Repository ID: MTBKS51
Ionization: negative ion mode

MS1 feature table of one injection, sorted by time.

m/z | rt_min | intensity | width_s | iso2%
637.146 | 15.61 | 7.1e0 | 4 | -
197.856 | 15.62 | 1.6e1 | 8 | -
190.854 | 15.62 | 8.3e0 | 8 | -
184.861 | 15.63 | 2.1e1 | 6 | -
684.483 | 15.63 | 1.0e1 | 3 | -
265.142 | 15.63 | 5.1e0 | 5 | -
714.183 | 15.64 | 1.5e1 | 4 | -
476.185 | 15.64 | 1.2e1 | 4 | -
276.778 | 15.64 | 1.1e1 | 6 | -
297.775 | 15.64 | 1.0e1 | 4 | -
308.745 | 15.65 | 2.7e1 | 5 | -
169.878 | 15.65 | 1.0e1 | 6 | -
924.401 | 15.65 | 5.1e0 | 4 | -
713.170 | 15.66 | 3.0e1 | 7 | -
272.787 | 15.66 | 1.7e1 | 4 | -
699.483 | 15.66 | 1.6e1 | 7 | -
741.451 | 15.66 | 1.5e1 | 2 | -
407.264 | 15.66 | 1.3e1 | 5 | -
189.861 | 15.66 | 9.1e0 | 5 | -
274.789 | 15.68 | 2.7e1 | 5 | -
325.181 | 15.69 | 3.4e1 | 25 | -
174.861 | 15.69 | 2.6e1 | 6 | -
373.713 | 15.69 | 7.1e0 | 5 | -
683.467 | 15.69 | 2.6e1 | 7 | -
198.861 | 15.70 | 1.3e1 | 3 | -
274.785 | 15.71 | 2.5e1 | 3 | -
141.925 | 15.72 | 1.3e1 | 4 | -
308.748 | 15.73 | 2.4e1 | 6 | -
709.491 | 15.73 | 2.4e1 | 7 | -
197.851 | 15.74 | 1.5e1 | 4 | -
222.842 | 15.74 | 1.4e1 | 4 | -
476.194 | 15.74 | 1.1e1 | 5 | -
123.898 | 15.74 | 1.0e1 | 3 | -
805.592 | 15.74 | 1.0e1 | 4 | -
145.927 | 15.74 | 8.9e0 | 4 | -
102.931 | 15.75 | 1.8e1 | 5 | -
120.902 | 15.75 | 9.1e0 | 5 | -
681.453 | 15.75 | 2.4e1 | 9 | -
708.472 | 15.75 | 2.1e1 | 4 | -
397.234 | 15.75 | 1.5e1 | 4 | -
